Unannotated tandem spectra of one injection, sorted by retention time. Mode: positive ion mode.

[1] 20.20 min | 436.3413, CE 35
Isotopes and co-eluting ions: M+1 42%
391.1741 (1.00),
417.9856 (0.05),
417.2570 (0.03),
355.8998 (0.02),
418.8829 (0.02)

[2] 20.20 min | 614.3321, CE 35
590.3899 (1.00),
540.7914 (0.80),
551.6926 (0.69),
595.8884 (0.66),
567.9821 (0.65),
533.4465 (0.55),
541.9523 (0.45),
418.0807 (0.42),
569.0349 (0.41),
437.1036 (0.38),
573.2231 (0.35),
596.9727 (0.25),
602.1387 (0.25),
597.9898 (0.20),
585.4949 (0.18),
570.8990 (0.17),
594.8680 (0.17),
579.9499 (0.14)

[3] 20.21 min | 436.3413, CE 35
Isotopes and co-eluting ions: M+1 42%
392.1444 (1.00),
391.1825 (0.32),
419.1226 (0.11),
395.9761 (0.08),
331.1355 (0.04),
420.1149 (0.04),
342.8839 (0.04),
408.9626 (0.03),
155.0663 (0.03),
410.0874 (0.03),
124.9169 (0.03),
199.1073 (0.03),
363.6567 (0.02),
421.0788 (0.02),
261.7457 (0.02)

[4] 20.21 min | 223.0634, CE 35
206.9886 (1.00),
209.0490 (0.12),
151.9636 (0.09),
205.0671 (0.03)

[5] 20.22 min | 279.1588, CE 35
204.9660 (1.00),
261.0680 (0.41),
148.9745 (0.38),
166.9889 (0.30),
232.9565 (0.16),
204.1504 (0.16),
238.0154 (0.12),
250.8219 (0.09),
201.0301 (0.08),
235.2229 (0.08),
243.2001 (0.06),
221.2440 (0.06),
263.0681 (0.05),
255.8051 (0.04),
263.9739 (0.03),
124.8837 (0.03),
235.8520 (0.02),
252.1345 (0.02)

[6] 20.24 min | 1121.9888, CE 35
990.2062 (1.00),
890.2494 (0.26),
878.1647 (0.16),
991.0430 (0.15),
778.0133 (0.13),
667.3322 (0.06),
858.1561 (0.06),
879.1359 (0.06),
655.2654 (0.06),
891.1959 (0.06),
790.0967 (0.05),
666.0765 (0.04),
567.0906 (0.03),
889.6067 (0.03),
767.3242 (0.03),
555.2772 (0.02),
766.5199 (0.02)

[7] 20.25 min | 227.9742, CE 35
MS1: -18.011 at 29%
186.9152 (1.00),
210.0949 (0.34),
212.0116 (0.06),
181.9770 (0.06),
209.1611 (0.06),
200.0704 (0.06),
109.1048 (0.05),
189.9093 (0.05),
152.0753 (0.04),
169.8978 (0.04),
216.9068 (0.03),
104.9037 (0.03),
82.9724 (0.03),
121.0574 (0.03),
211.0633 (0.03),
126.9373 (0.03),
226.1216 (0.02),
174.9574 (0.02)

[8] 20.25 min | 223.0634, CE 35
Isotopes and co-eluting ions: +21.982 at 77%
207.0069 (1.00),
209.0557 (0.11),
152.1020 (0.09),
205.1185 (0.03),
177.0447 (0.03)

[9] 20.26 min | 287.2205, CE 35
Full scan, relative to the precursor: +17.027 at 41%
269.0688 (1.00),
225.0301 (0.51),
222.9428 (0.17),
245.9438 (0.15),
231.0313 (0.11),
199.1729 (0.10),
270.0201 (0.10),
263.8490 (0.09),
271.9265 (0.08),
249.0915 (0.08),
189.0763 (0.07),
244.9673 (0.06),
259.9424 (0.06),
174.8707 (0.06),
227.1016 (0.06),
281.2140 (0.06),
123.9973 (0.06),
242.0029 (0.05)

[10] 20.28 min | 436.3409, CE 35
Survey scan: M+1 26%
391.0723 (1.00),
394.9186 (0.06),
149.0145 (0.05),
417.7466 (0.04),
418.7111 (0.04),
389.3678 (0.03)

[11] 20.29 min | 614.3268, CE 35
593.8714 (1.00),
595.7427 (0.78),
556.5730 (0.39),
513.7292 (0.34),
576.3826 (0.33),
584.2615 (0.32),
567.6891 (0.21),
502.7891 (0.13),
220.9724 (0.11),
524.2621 (0.10),
560.5497 (0.09),
596.7807 (0.08),
487.1228 (0.07),
517.1195 (0.06),
588.0735 (0.05)

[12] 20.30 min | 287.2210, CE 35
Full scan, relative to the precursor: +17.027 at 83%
269.0832 (1.00),
224.9645 (0.39),
270.9393 (0.28),
223.0662 (0.23),
199.0672 (0.23),
246.1276 (0.23),
269.8988 (0.22),
259.2008 (0.19),
186.8123 (0.19),
124.9435 (0.17),
191.2048 (0.13),
160.9741 (0.08),
273.1765 (0.08),
242.8664 (0.07),
227.1574 (0.07),
194.1146 (0.07),
107.0197 (0.06),
254.9986 (0.06)

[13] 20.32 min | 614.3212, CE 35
596.0179 (1.00),
570.2991 (0.55),
577.4612 (0.50),
509.5114 (0.48),
595.3816 (0.46),
420.0383 (0.41),
596.7209 (0.34),
546.9374 (0.19),
521.4897 (0.16),
525.6420 (0.10),
550.9182 (0.10),
535.8083 (0.09),
568.4896 (0.09),
553.1138 (0.06)

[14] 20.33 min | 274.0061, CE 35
232.8237 (1.00),
256.0129 (0.62),
255.1891 (0.35),
232.1665 (0.15),
202.0139 (0.13),
250.9024 (0.12),
245.8639 (0.09),
180.9621 (0.09),
264.8206 (0.09),
199.0902 (0.09),
147.1450 (0.08),
145.0799 (0.07),
221.0161 (0.07),
149.1696 (0.07),
229.0984 (0.07),
259.2654 (0.07),
230.0056 (0.06),
130.8538 (0.04)

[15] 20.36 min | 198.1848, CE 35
82.9877 (1.00),
97.0690 (0.90),
106.9995 (0.67),
121.0917 (0.53),
93.0202 (0.49),
81.0472 (0.47),
94.9405 (0.46),
68.9907 (0.45),
180.1318 (0.40),
128.1622 (0.36),
111.0251 (0.35),
100.0276 (0.33),
114.1214 (0.32),
66.9779 (0.21),
85.9987 (0.18),
163.1604 (0.17),
124.9493 (0.17),
79.0325 (0.17)

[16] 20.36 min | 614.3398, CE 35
573.1292 (1.00),
595.9690 (0.73),
605.0380 (0.70),
571.3655 (0.65),
570.0400 (0.55),
558.8434 (0.43),
567.9449 (0.41),
486.6838 (0.31),
225.8855 (0.26),
568.8149 (0.23)

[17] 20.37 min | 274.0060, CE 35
233.0388 (1.00),
256.1026 (0.91),
230.0992 (0.35),
163.1663 (0.16),
97.0046 (0.15),
214.2397 (0.13),
251.0454 (0.12),
252.8773 (0.12),
246.1132 (0.11),
161.1867 (0.11),
227.9852 (0.10),
203.2411 (0.05),
122.9423 (0.04),
191.1263 (0.03),
135.0446 (0.03),
137.0049 (0.02),
225.8412 (0.02),
148.8338 (0.02)

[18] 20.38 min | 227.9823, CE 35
186.8860 (1.00),
210.0532 (0.09)

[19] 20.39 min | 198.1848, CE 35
82.9996 (1.00),
97.0227 (0.84),
80.9743 (0.65),
69.0537 (0.56),
110.8633 (0.47),
121.0854 (0.46),
107.1035 (0.45),
94.9499 (0.44),
93.0604 (0.41),
180.0759 (0.34),
100.0765 (0.33),
113.9980 (0.31),
157.0382 (0.24),
128.1098 (0.24),
78.9821 (0.21),
125.0612 (0.18),
72.0913 (0.17),
67.0774 (0.15)

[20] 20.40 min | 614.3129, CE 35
596.0624 (1.00),
532.5811 (0.63),
605.0395 (0.62),
375.3666 (0.43),
572.9222 (0.37),
534.8419 (0.36),
568.3110 (0.32),
577.0775 (0.28),
570.7914 (0.27),
558.9291 (0.21),
556.7297 (0.15),
353.0265 (0.14),
595.3795 (0.13),
597.6507 (0.12),
542.8867 (0.09)

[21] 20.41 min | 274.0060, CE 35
232.9825 (1.00),
256.2291 (0.78),
251.0111 (0.35),
161.1777 (0.21),
264.9856 (0.21),
123.0351 (0.13),
230.9013 (0.13),
201.2442 (0.13),
148.9938 (0.12),
226.9718 (0.11),
147.1178 (0.10),
258.8041 (0.09),
128.1018 (0.09),
151.1506 (0.07),
189.2442 (0.06),
190.8514 (0.06),
185.9180 (0.05),
229.8523 (0.05)

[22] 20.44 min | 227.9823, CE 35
186.9611 (1.00),
209.9197 (0.05),
212.0856 (0.03)

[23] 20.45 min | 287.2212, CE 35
269.0656 (1.00),
224.9036 (0.43),
222.9023 (0.27),
271.0629 (0.25),
246.0698 (0.25),
124.9830 (0.16),
245.1225 (0.13),
186.9373 (0.11),
229.1626 (0.11),
209.1556 (0.11),
185.0619 (0.10),
134.9709 (0.09),
157.1383 (0.09),
163.0379 (0.08),
263.8329 (0.07),
255.0092 (0.06),
227.2311 (0.06),
213.2029 (0.05)

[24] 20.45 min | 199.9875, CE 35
158.9577 (1.00),
182.0330 (0.08),
111.1055 (0.05),
97.0641 (0.03),
83.0466 (0.03),
122.1022 (0.02)

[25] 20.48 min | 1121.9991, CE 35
990.0890 (1.00),
890.1368 (0.53),
878.1897 (0.28),
991.0925 (0.26),
778.1371 (0.22),
879.2844 (0.12),
766.0370 (0.09),
485.0380 (0.08),
891.0417 (0.08),
790.3063 (0.06),
566.9918 (0.06),
685.0350 (0.04),
758.1412 (0.04),
856.2017 (0.03),
666.1538 (0.03),
678.1610 (0.03),
1008.3120 (0.03),
1083.3624 (0.03)

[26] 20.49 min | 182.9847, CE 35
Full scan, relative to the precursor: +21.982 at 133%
141.9701 (1.00),
165.0357 (0.03)

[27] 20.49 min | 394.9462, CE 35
377.1223 (1.00),
353.9187 (0.82),
275.3275 (0.56),
374.8424 (0.45),
350.3932 (0.33),
320.0859 (0.24),
258.9326 (0.23),
367.2641 (0.22),
173.1305 (0.22),
254.2560 (0.22),
265.0142 (0.21),
227.2355 (0.20),
335.2847 (0.20),
339.2105 (0.19),
351.7661 (0.17),
368.9395 (0.16),
370.0334 (0.15),
171.1916 (0.13)

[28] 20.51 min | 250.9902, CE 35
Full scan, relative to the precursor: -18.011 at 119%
233.0137 (1.00),
208.9810 (0.38),
209.9309 (0.34),
174.9970 (0.29),
235.1126 (0.28),
136.0771 (0.15),
116.8937 (0.15),
181.0672 (0.11),
226.7740 (0.09),
228.0343 (0.08),
195.1090 (0.08),
136.9091 (0.07),
205.0397 (0.06),
222.8463 (0.06),
191.2406 (0.06),
98.9284 (0.05),
207.0056 (0.05),
180.1309 (0.03)

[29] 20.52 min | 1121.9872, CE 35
990.1245 (1.00),
890.1541 (0.31),
878.0219 (0.31),
991.1826 (0.14),
778.1160 (0.13),
678.3591 (0.10),
779.0815 (0.10),
766.1861 (0.07),
878.8661 (0.06),
891.2538 (0.05),
970.0408 (0.04),
545.9362 (0.04),
646.1703 (0.03),
675.9573 (0.03),
666.0349 (0.03),
655.1307 (0.02),
555.1389 (0.02)

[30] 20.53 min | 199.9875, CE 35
158.9523 (1.00),
181.8972 (0.06),
97.9889 (0.04),
111.0846 (0.03),
112.0542 (0.03),
80.9828 (0.03),
84.0203 (0.02)

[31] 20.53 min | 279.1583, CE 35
204.8714 (1.00),
237.8710 (0.70),
261.1521 (0.33),
149.0270 (0.30),
166.9031 (0.29),
237.0003 (0.06),
232.9392 (0.06),
234.2571 (0.04),
200.9843 (0.03),
209.1480 (0.03),
208.0835 (0.02),
235.1313 (0.02),
202.2264 (0.02),
219.1446 (0.02),
262.0287 (0.02)

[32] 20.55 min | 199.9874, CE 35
158.9042 (1.00),
182.0589 (0.04),
111.0241 (0.04),
93.9231 (0.02),
121.9623 (0.02)

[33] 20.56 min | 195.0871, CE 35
137.9986 (1.00),
176.8722 (0.61),
133.1447 (0.10),
89.0137 (0.09),
151.0663 (0.05),
109.8982 (0.04),
179.0850 (0.02),
158.8902 (0.02),
154.0277 (0.02)

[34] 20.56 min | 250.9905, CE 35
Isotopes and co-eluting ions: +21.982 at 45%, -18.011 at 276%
232.9821 (1.00),
210.0235 (0.32),
208.9266 (0.28),
234.9064 (0.11),
204.9544 (0.08),
116.9090 (0.07),
193.1842 (0.07),
195.1178 (0.06),
134.8833 (0.06),
227.9739 (0.05),
177.2241 (0.05),
236.0300 (0.05),
136.0372 (0.05),
120.9510 (0.04),
116.0080 (0.04),
180.1542 (0.04),
223.0502 (0.04),
194.1971 (0.04)

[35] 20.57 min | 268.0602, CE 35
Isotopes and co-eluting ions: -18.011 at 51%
212.1358 (1.00),
250.0316 (0.21),
226.9859 (0.18),
252.1934 (0.09),
196.1281 (0.03),
240.2288 (0.02)

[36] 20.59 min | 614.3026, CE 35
596.9014 (1.00),
595.8607 (0.65),
598.0371 (0.55),
594.8270 (0.51),
567.8288 (0.46),
357.0035 (0.46),
521.5788 (0.38),
560.8288 (0.24),
470.2139 (0.21),
599.7316 (0.11)

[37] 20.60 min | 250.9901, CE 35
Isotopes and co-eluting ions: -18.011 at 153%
232.9137 (1.00),
210.0189 (0.31),
209.0544 (0.29),
174.9814 (0.19),
235.0607 (0.15),
117.0673 (0.13),
137.0904 (0.09),
180.2040 (0.09),
135.9746 (0.08),
223.0635 (0.06),
227.0328 (0.04),
236.0394 (0.04),
98.9574 (0.04),
228.0132 (0.03),
173.0921 (0.03),
115.0015 (0.03),
205.1190 (0.03),
194.1717 (0.03)

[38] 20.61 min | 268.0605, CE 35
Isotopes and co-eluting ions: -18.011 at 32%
212.1493 (1.00),
250.0340 (0.21),
226.8180 (0.13),
244.8288 (0.05),
252.2232 (0.04),
99.1323 (0.03),
197.2159 (0.02),
109.1025 (0.02)

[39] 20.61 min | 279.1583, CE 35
204.8705 (1.00),
237.8749 (0.58),
167.0434 (0.53),
148.9556 (0.44),
260.8526 (0.35),
237.1578 (0.14),
250.9401 (0.10),
255.1383 (0.08),
236.0358 (0.08),
204.1324 (0.07),
234.8533 (0.06),
232.9474 (0.05),
263.9680 (0.03),
265.0853 (0.03),
221.2688 (0.03),
258.8702 (0.03),
94.9982 (0.03),
223.0652 (0.02)

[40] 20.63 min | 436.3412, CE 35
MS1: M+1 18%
391.0340 (1.00),
149.0337 (0.07),
394.9142 (0.04),
417.6897 (0.03)

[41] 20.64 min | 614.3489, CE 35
595.7274 (1.00),
599.0090 (0.78),
586.8990 (0.48),
540.1078 (0.43),
550.7034 (0.34),
577.9128 (0.27),
569.1046 (0.18),
572.6230 (0.09)

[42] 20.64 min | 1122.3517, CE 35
990.1416 (1.00),
778.0010 (0.24),
877.9993 (0.24),
890.1252 (0.20),
991.3593 (0.18),
666.2290 (0.14),
678.2314 (0.09),
766.1783 (0.09),
858.0343 (0.07),
879.2972 (0.07),
790.1262 (0.07),
891.2889 (0.06),
970.1659 (0.05),
876.1423 (0.05),
645.9935 (0.05),
565.7344 (0.04),
779.1018 (0.04),
679.1703 (0.04)

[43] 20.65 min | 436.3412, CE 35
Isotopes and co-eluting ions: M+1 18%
392.1228 (1.00),
418.9989 (0.38),
390.9085 (0.17),
423.4482 (0.10),
395.9142 (0.07),
203.0019 (0.06),
425.8221 (0.06),
436.3358 (0.06),
420.0830 (0.05),
377.2410 (0.04),
148.9687 (0.04),
367.1784 (0.04),
407.3853 (0.04),
279.0069 (0.03),
325.1438 (0.03),
414.1903 (0.03),
374.2654 (0.03),
260.7224 (0.02)

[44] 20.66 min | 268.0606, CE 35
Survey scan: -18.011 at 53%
212.1296 (1.00),
250.0672 (0.23),
227.0152 (0.09),
252.2642 (0.04),
244.9833 (0.04),
183.0382 (0.03),
196.1798 (0.03),
226.2449 (0.02),
193.9677 (0.02)

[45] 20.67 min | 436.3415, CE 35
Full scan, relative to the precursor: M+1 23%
390.9548 (1.00),
149.1276 (0.06),
418.0260 (0.05),
394.8055 (0.04),
419.1502 (0.04),
422.0524 (0.02)

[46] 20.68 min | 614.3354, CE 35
573.6680 (1.00),
595.8395 (0.84),
596.7639 (0.82),
551.8489 (0.80),
605.3285 (0.58),
569.8944 (0.43),
346.2005 (0.36),
192.2145 (0.35),
584.9363 (0.22),
355.2042 (0.22),
550.5743 (0.19),
568.0027 (0.11)

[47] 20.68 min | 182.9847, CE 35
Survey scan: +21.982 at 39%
141.9464 (1.00),
165.0927 (0.03)

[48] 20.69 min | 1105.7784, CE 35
1106.2134 (1.00)

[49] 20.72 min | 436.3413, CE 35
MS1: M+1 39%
390.9156 (1.00),
417.9630 (0.05),
279.0799 (0.02),
426.7122 (0.02),
394.8118 (0.02)

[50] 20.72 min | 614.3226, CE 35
595.7076 (1.00),
567.8415 (0.63),
534.9569 (0.49),
596.7851 (0.49),
369.3612 (0.39),
593.2546 (0.34),
585.5317 (0.29),
573.8079 (0.23),
284.9774 (0.19),
357.0858 (0.14),
543.1697 (0.14)

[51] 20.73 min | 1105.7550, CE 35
1087.7979 (1.00),
1079.2899 (0.60)

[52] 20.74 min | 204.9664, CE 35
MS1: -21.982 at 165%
164.0456 (1.00),
189.9382 (0.65),
163.1320 (0.46),
158.9976 (0.44),
187.0258 (0.42),
181.9350 (0.32),
177.0460 (0.32),
132.9203 (0.22),
148.9622 (0.17),
179.1084 (0.13),
161.1332 (0.12),
121.0941 (0.09),
180.9162 (0.08),
130.9310 (0.06),
162.1353 (0.06),
107.1115 (0.05),
109.1143 (0.05),
88.0219 (0.04)

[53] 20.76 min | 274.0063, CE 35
232.8946 (1.00),
185.0573 (0.16),
189.1013 (0.14),
245.2983 (0.13),
173.1757 (0.12),
246.0491 (0.11),
266.3237 (0.09),
204.1125 (0.08),
191.2056 (0.08),
247.0374 (0.07),
215.8914 (0.06),
203.2003 (0.06),
230.1620 (0.05),
183.8131 (0.05),
228.2780 (0.04),
216.9631 (0.04),
177.2261 (0.04),
145.0475 (0.03)

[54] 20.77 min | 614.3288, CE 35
596.0922 (1.00),
587.9568 (0.33),
568.7818 (0.24),
606.3958 (0.20),
571.4235 (0.20),
542.9022 (0.18),
591.8260 (0.18),
525.9941 (0.16),
357.1269 (0.15),
591.0931 (0.14),
577.0877 (0.14),
586.1043 (0.09),
553.1522 (0.09),
412.8176 (0.07),
567.9039 (0.07),
488.2966 (0.06),
523.7813 (0.04),
328.3013 (0.03)

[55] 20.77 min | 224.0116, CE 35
208.1052 (1.00),
207.0634 (0.78),
182.9550 (0.46),
153.1614 (0.09),
209.0434 (0.07),
206.0232 (0.07),
180.0156 (0.06),
149.1633 (0.05),
153.9041 (0.04),
177.9719 (0.04),
195.0600 (0.04),
204.2110 (0.04),
110.9799 (0.04),
137.9355 (0.03),
165.9685 (0.03),
200.7739 (0.03),
144.9379 (0.02),
139.0797 (0.02)

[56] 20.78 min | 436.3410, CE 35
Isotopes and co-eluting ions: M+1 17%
391.9962 (1.00),
391.1093 (0.69),
419.0165 (0.20),
396.0211 (0.19),
397.0397 (0.11),
420.1405 (0.09),
261.1026 (0.06),
251.0375 (0.05),
395.2825 (0.05),
304.1499 (0.04),
283.0242 (0.03),
421.7653 (0.03),
260.2770 (0.03),
329.3497 (0.03),
148.9587 (0.03)

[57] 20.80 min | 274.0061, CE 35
232.9363 (1.00),
255.1814 (0.55),
255.9121 (0.50),
250.9165 (0.34),
227.8825 (0.20),
217.2464 (0.19),
246.9322 (0.16),
147.0193 (0.14),
259.8786 (0.14),
119.0608 (0.13),
187.2005 (0.09),
257.1832 (0.09),
241.1889 (0.07),
180.1870 (0.06),
231.1601 (0.06),
144.9320 (0.05),
185.0986 (0.05),
190.9756 (0.05)

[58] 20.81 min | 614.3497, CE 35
596.1108 (1.00),
600.4546 (0.46),
522.1538 (0.35),
552.8050 (0.26),
572.7776 (0.23),
596.7932 (0.22),
395.2128 (0.21),
570.6239 (0.20),
585.3090 (0.14),
578.6638 (0.14),
569.7344 (0.13),
567.8721 (0.07)

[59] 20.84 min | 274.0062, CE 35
233.0181 (1.00),
256.1534 (0.54),
255.1906 (0.39),
252.2172 (0.17),
149.0610 (0.15),
215.1618 (0.13),
177.9949 (0.12),
199.9878 (0.11),
171.1178 (0.07),
230.9486 (0.07),
186.1994 (0.07),
93.9579 (0.06),
173.1712 (0.05),
131.0685 (0.05),
218.2182 (0.05),
254.0742 (0.04),
111.0493 (0.04),
246.9695 (0.04)

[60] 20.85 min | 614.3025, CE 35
577.9817 (1.00),
595.7896 (0.79),
602.7637 (0.69),
425.3798 (0.65),
585.7825 (0.54),
572.8270 (0.37),
534.9208 (0.31),
554.8812 (0.26),
597.5748 (0.21),
596.4681 (0.18),
506.8206 (0.16),
558.7121 (0.16),
578.8654 (0.09)

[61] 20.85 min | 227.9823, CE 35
186.9280 (1.00),
209.9729 (0.12),
209.1627 (0.02)

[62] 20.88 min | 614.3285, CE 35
596.0272 (1.00),
572.7171 (0.45),
596.8833 (0.24),
353.2220 (0.16),
527.0488 (0.13),
466.3380 (0.11),
495.1572 (0.09),
588.0407 (0.09),
558.1867 (0.09),
599.8331 (0.09),
584.8490 (0.08),
577.7491 (0.05),
570.8961 (0.04),
535.1772 (0.03),
588.8562 (0.02)

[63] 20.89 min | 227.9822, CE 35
186.9709 (1.00),
210.1113 (0.03),
212.1109 (0.02)

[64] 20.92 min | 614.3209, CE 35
572.6707 (1.00),
595.6541 (0.96),
567.8929 (0.77),
514.8382 (0.71),
605.4014 (0.71),
472.0186 (0.68),
577.9267 (0.63),
508.7120 (0.62),
486.7245 (0.48),
274.1495 (0.44),
530.0507 (0.37),
593.9937 (0.33),
281.0151 (0.26),
323.1693 (0.24),
541.7487 (0.18),
559.6087 (0.14),
596.6124 (0.12)

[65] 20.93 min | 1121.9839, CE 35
990.1091 (1.00),
878.1298 (0.30),
890.1112 (0.29),
778.1971 (0.23),
790.1782 (0.14),
879.2209 (0.12),
991.1194 (0.11),
891.0870 (0.08),
765.9718 (0.07),
766.6728 (0.06),
574.1476 (0.05),
759.1794 (0.04),
1075.6749 (0.04),
858.2256 (0.04),
779.1201 (0.03),
746.1444 (0.03),
970.2339 (0.03),
533.7587 (0.03)

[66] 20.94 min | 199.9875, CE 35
158.9570 (1.00),
182.0473 (0.07),
111.0217 (0.03),
83.0508 (0.02),
69.0330 (0.02)

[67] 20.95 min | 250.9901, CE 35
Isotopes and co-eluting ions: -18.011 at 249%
232.9609 (1.00),
209.9853 (0.27),
208.9709 (0.21),
175.0355 (0.19),
234.9325 (0.16),
227.9433 (0.11),
116.9968 (0.09),
206.9907 (0.08),
180.0826 (0.06),
98.8757 (0.05),
227.0372 (0.05),
205.0703 (0.04),
136.0622 (0.04),
173.0798 (0.04),
135.1448 (0.04),
137.0515 (0.04),
222.9650 (0.03),
181.1617 (0.03)

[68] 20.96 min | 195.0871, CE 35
138.0097 (1.00),
177.0018 (0.51),
133.0374 (0.08),
151.0409 (0.05),
88.9677 (0.05),
163.0212 (0.03),
167.0682 (0.03),
110.0285 (0.02)

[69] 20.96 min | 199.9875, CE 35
158.9499 (1.00),
181.9060 (0.10),
112.0493 (0.03),
122.1631 (0.02)

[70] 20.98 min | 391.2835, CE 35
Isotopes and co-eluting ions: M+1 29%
148.9500 (1.00),
373.7785 (0.35),
150.0430 (0.25),
345.9002 (0.18),
280.2357 (0.13),
375.0082 (0.11),
279.0532 (0.11),
365.1965 (0.10),
166.9209 (0.10),
295.0107 (0.07),
154.1346 (0.06),
379.3301 (0.06),
347.1116 (0.06),
350.8359 (0.06),
245.7812 (0.06),
168.1505 (0.05),
311.2310 (0.05),
363.8940 (0.05)

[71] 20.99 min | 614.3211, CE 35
595.9181 (1.00),
597.0580 (0.61),
531.8774 (0.36),
415.2604 (0.26),
463.6844 (0.25),
578.7032 (0.24),
359.2954 (0.19),
568.9504 (0.18),
439.4933 (0.16),
570.7383 (0.15),
554.9101 (0.15)

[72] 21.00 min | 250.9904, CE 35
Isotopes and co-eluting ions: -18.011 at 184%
233.0043 (1.00),
210.0031 (0.30),
208.9559 (0.30),
175.0330 (0.21),
117.0439 (0.11),
234.9613 (0.11),
227.9495 (0.11),
135.9972 (0.05),
180.1801 (0.05),
205.0897 (0.05),
226.8911 (0.05),
223.1783 (0.05),
236.2071 (0.04),
195.0724 (0.03),
220.2539 (0.02),
192.9593 (0.02),
181.0692 (0.02)

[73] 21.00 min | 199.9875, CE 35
158.8855 (1.00),
112.0907 (0.03),
111.1093 (0.02)

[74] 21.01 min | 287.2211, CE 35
269.0008 (1.00),
245.8886 (0.53),
225.0159 (0.37),
222.9631 (0.30),
217.1615 (0.18),
258.8522 (0.17),
209.0956 (0.16),
227.1382 (0.15),
160.9650 (0.15),
163.1854 (0.15),
231.0111 (0.15),
273.1788 (0.14),
214.9816 (0.14),
266.8451 (0.12),
271.0724 (0.12),
246.9907 (0.10),
157.2061 (0.09),
183.2012 (0.09)

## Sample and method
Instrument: LTQ-FT (Thermo Fisher Scientific)
Run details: blank or medium control
Project: LC-MS analysis of parsley
